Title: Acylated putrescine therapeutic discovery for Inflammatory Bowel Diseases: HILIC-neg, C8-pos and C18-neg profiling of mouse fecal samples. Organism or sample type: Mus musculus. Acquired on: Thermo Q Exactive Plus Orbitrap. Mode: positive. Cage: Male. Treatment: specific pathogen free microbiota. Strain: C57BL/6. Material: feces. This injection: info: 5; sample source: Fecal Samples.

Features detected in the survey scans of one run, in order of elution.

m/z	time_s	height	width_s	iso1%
658.483	486	9.7e5	7	110
681.492	486	4.9e5	3	-
795.254	486	3.8e5	9	-
702.866	486	3.7e5	6	-
589.190	486	2.1e6	8	44
588.940	486	1.4e6	9	-
658.733	486	1.4e6	8	-
433.404	486	1.0e6	3	-
857.625	486	9.4e5	9	80
722.553	486	6.6e5	3	53
871.965	486	5.4e5	7	-
506.421	486	5.0e5	5	36
799.533	486	4.8e5	3	63
734.630	486	4.1e5	3	70
638.608	486	3.6e5	4	38
719.618	486	3.5e5	4	-
647.476	486	1.3e6	7	100
958.646	487	2.0e6	3	51
857.290	487	6.9e5	8	69
706.513	487	5.1e5	6	-
700.571	487	4.3e5	3	-
578.184	487	1.8e6	9	-
577.933	487	1.5e6	8	88
589.943	487	4.6e5	5	-
717.270	487	4.3e5	4	-
647.727	487	1.8e6	6	-
524.504	487	1.7e6	3	38
636.470	487	1.5e6	7	118
702.531	487	9.3e5	7	-
506.493	487	7.2e5	3	39
695.257	487	7.0e5	5	-
718.582	487	5.9e5	4	50
299.258	487	5.4e5	6	-
741.569	487	4.8e5	3	-
395.388	487	4.1e5	3	-
699.592	487	4.0e5	4	-
702.196	488	2.1e6	9	-
313.274	488	2.0e6	8	-
842.615	488	1.1e6	7	117
530.404	488	1.0e6	10	-
